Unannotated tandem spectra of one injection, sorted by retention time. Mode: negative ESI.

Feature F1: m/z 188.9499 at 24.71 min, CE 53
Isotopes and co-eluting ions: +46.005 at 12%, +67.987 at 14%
m/z, intensidad %
53.093, 54
53.690, 57
54.021, 60
64.881, 54
72.405, 55
84.826, 68
144.960, 100

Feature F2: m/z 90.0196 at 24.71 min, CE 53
m/z, intensidad %
54.462, 87
54.787, 84
63.218, 100
69.064, 94
74.279, 95

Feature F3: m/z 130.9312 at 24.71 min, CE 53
m/z, intensidad %
85.066, 100
86.941, 73
101.646, 76

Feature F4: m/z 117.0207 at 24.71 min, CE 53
m/z, intensidad %
59.014, 36
73.030, 54
99.927, 100

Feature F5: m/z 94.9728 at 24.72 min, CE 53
m/z, intensidad %
63.970, 85
65.476, 100
76.611, 83
77.596, 88
80.488, 93
90.742, 87

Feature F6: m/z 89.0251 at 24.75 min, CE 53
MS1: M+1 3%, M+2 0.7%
m/z, intensidad %
71.014, 3
87.009, 2
89.025, 100

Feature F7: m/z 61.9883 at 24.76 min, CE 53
m/z, intensidad %
61.988, 100

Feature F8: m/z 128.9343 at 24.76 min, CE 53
m/z, intensidad %
83.278, 75
84.943, 100
91.169, 75

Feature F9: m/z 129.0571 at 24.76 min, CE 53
m/z, intensidad %
51.903, 56
57.679, 68
58.726, 50
60.576, 52
63.633, 55
84.944, 100
90.418, 63
98.720, 65
103.385, 68

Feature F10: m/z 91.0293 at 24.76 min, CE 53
m/z, intensidad %
89.239, 43
91.030, 100

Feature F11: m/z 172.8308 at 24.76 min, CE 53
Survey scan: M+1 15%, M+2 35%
m/z, intensidad %
54.534, 17
60.833, 17
106.193, 25
154.949, 23
157.009, 19
172.832, 100

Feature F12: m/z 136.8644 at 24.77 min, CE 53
m/z, intensidad %
50.465, 28
56.099, 35
69.311, 36
75.882, 36
76.613, 31
78.595, 36
93.035, 92
127.344, 37
136.864, 100

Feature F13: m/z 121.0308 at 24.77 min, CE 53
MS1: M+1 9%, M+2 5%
m/z, intensidad %
55.911, 9
63.933, 10
121.031, 100

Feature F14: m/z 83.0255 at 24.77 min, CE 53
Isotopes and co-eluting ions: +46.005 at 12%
m/z, intensidad %
53.510, 28
58.386, 24
58.642, 25
83.026, 100

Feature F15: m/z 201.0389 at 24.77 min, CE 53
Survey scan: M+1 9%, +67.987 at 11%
m/z, intensidad %
53.012, 26
54.966, 25
89.025, 100
91.976, 43

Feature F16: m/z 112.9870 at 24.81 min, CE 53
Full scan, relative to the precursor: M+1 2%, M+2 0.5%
m/z, intensidad %
51.174, 3
56.462, 3
56.596, 3
61.600, 3
68.996, 100
78.560, 3
86.433, 4
91.974, 4
105.844, 4
112.987, 8

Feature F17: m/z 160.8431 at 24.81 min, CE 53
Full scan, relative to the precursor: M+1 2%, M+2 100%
m/z, intensidad %
55.468, 7
62.398, 8
63.602, 7
69.423, 7
104.876, 8
118.754, 8
160.843, 100

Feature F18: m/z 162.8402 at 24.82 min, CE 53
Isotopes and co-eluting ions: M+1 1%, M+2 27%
m/z, intensidad %
91.977, 12
122.991, 9
133.946, 10
162.840, 100

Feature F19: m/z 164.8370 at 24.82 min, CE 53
m/z, intensidad %
61.967, 27
70.998, 26
96.133, 32
118.112, 31
119.139, 31
161.076, 35
164.837, 100

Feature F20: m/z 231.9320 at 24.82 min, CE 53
m/z, intensidad %
56.827, 77
103.630, 100
134.290, 100
147.690, 94

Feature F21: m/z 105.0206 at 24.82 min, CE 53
m/z, intensidad %
51.012, 53
52.826, 100
53.303, 62
57.678, 75
59.014, 75
61.296, 65
67.980, 61
68.382, 63
78.448, 67

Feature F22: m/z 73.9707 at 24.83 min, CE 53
m/z, intensidad %
51.473, 77
69.786, 77
73.971, 100

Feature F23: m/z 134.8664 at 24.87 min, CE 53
m/z, intensidad %
60.087, 7
66.484, 6
126.528, 7
134.867, 100

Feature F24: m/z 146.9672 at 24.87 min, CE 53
m/z, intensidad %
53.058, 3
58.978, 4
61.988, 100
89.025, 5
102.950, 9
142.174, 4

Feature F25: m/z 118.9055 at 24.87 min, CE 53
m/z, intensidad %
53.308, 82
64.913, 75
65.653, 100
82.163, 91
92.407, 91
95.769, 97

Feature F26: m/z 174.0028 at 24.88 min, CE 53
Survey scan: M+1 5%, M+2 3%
m/z, intensidad %
61.988, 100
64.976, 9
102.073, 10
138.845, 10
170.143, 13

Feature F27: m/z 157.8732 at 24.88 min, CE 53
m/z, intensidad %
53.811, 15
57.976, 100
59.613, 18
79.749, 14
88.193, 19
133.578, 15
139.708, 16
153.888, 16
157.873, 32

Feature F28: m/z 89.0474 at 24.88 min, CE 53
m/z, intensidad %
71.014, 100
87.009, 74

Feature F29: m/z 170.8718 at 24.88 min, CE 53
m/z, intensidad %
52.678, 61
61.766, 55
62.356, 59
65.739, 64
66.745, 62
72.199, 66
76.503, 67
84.520, 79
88.448, 63
99.806, 69
107.486, 100
124.767, 72
126.640, 81

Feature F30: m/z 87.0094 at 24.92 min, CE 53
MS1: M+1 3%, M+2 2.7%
m/z, intensidad %
53.342, 31
60.700, 31
62.862, 38
68.932, 34
87.009, 100

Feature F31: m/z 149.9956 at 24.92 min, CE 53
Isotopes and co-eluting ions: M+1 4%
m/z, intensidad %
53.768, 68
66.248, 71
70.294, 84
74.278, 79
77.316, 77
87.690, 80
115.234, 100
128.019, 74
146.407, 85
149.995, 91

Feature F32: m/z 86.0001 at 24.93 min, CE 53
m/z, intensidad %
53.255, 36
60.154, 30
71.761, 38
73.371, 33
77.071, 34
86.000, 100

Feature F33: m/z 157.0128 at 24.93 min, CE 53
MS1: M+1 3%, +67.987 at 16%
m/z, intensidad %
57.693, 17
72.109, 18
79.672, 19
89.025, 100
93.819, 22
124.146, 20

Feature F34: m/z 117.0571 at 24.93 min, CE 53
m/z, intensidad %
73.030, 53
82.895, 41
99.927, 100

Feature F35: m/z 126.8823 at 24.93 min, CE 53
m/z, intensidad %
74.187, 30
82.947, 100
91.974, 37
108.562, 38
118.231, 39
122.806, 32

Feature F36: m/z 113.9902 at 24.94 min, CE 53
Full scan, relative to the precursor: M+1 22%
m/z, intensidad %
77.954, 82
103.079, 100

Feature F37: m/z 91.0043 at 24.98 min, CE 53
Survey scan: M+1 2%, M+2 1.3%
m/z, intensidad %
53.179, 82
57.040, 100
69.939, 78
75.239, 94

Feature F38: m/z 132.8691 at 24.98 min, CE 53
m/z, intensidad %
60.835, 8
66.509, 8
92.950, 11
100.629, 9
104.048, 8
120.795, 9
132.869, 100

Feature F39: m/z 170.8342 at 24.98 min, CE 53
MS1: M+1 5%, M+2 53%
m/z, intensidad %
80.080, 28
85.866, 22
126.883, 38
170.835, 100

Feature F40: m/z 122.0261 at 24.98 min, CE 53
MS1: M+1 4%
m/z, intensidad %
61.988, 100
91.974, 78
94.031, 77
122.027, 71

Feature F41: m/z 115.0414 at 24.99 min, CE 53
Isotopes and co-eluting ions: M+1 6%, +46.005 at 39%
m/z, intensidad %
53.882, 76
76.778, 91
77.239, 89
97.855, 100

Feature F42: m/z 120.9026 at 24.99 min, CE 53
m/z, intensidad %
52.141, 84
60.521, 97
71.494, 100
83.336, 96
96.951, 97

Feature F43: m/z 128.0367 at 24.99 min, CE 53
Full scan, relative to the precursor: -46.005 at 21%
m/z, intensidad %
55.232, 69
56.848, 71
65.591, 67
82.831, 84
86.550, 80
108.352, 77
117.918, 82
128.037, 100

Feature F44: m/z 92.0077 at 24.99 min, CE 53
m/z, intensidad %
81.129, 100

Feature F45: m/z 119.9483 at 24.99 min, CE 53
m/z, intensidad %
61.988, 100
67.302, 13
68.220, 12

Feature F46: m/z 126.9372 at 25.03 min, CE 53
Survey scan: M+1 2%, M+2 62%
m/z, intensidad %
58.299, 23
67.001, 19
67.049, 20
71.139, 26
79.619, 27
82.947, 100

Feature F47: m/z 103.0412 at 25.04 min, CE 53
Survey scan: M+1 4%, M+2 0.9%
m/z, intensidad %
57.035, 38
57.980, 31
59.014, 100
103.041, 99

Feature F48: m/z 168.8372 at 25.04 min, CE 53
m/z, intensidad %
51.846, 42
52.488, 44
52.562, 49
67.147, 47
71.485, 49
73.250, 63
77.879, 58
78.469, 59
97.533, 55
108.604, 53
109.466, 55
123.677, 59
168.837, 100

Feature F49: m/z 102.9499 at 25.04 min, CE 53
m/z, intensidad %
57.034, 43
59.014, 100
73.030, 56

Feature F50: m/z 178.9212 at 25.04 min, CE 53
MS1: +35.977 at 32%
m/z, intensidad %
55.234, 78
86.006, 98
89.414, 90
97.207, 96
132.250, 100

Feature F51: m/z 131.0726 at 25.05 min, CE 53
m/z, intensidad %
56.896, 100
63.733, 88
84.203, 88

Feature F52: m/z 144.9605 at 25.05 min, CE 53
m/z, intensidad %
52.538, 84
71.072, 89
76.032, 86
91.976, 100

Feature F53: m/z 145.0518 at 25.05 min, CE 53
m/z, intensidad %
61.585, 84
64.964, 77
65.349, 93
66.860, 76
74.673, 79
88.169, 82
122.574, 100

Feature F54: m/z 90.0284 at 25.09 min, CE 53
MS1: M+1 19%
m/z, intensidad %
53.010, 5
65.515, 6
81.828, 6
90.028, 100

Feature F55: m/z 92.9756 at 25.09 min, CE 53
m/z, intensidad %
56.939, 94
65.014, 100

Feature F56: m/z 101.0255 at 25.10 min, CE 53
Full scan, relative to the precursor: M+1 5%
m/z, intensidad %
52.374, 100
54.680, 90
55.569, 78
62.375, 85
62.622, 80
63.336, 83

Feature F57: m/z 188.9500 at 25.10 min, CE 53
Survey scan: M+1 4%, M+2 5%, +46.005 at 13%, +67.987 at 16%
m/z, intensidad %
53.992, 70
79.105, 75
87.403, 77
144.961, 100

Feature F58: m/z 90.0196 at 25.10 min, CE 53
m/z, intensidad %
54.101, 90
54.407, 85
55.115, 91
57.796, 92
65.971, 100

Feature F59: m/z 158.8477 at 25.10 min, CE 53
m/z, intensidad %
52.487, 69
52.892, 65
52.898, 66
60.242, 62
66.297, 66
84.047, 68
88.347, 79
143.385, 100

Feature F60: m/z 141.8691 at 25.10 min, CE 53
m/z, intensidad %
53.180, 57
56.203, 54
69.341, 68
91.976, 100
92.302, 60
136.316, 60

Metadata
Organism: Rattus norvegicus
Acquired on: Thermo Q Exactive Orbitrap
Sample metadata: health: control (group housed); time: 3 weeks treatment; material: serum; dose: 15 mg/kg/day; treatment: fluoxetine; group: Control
Title: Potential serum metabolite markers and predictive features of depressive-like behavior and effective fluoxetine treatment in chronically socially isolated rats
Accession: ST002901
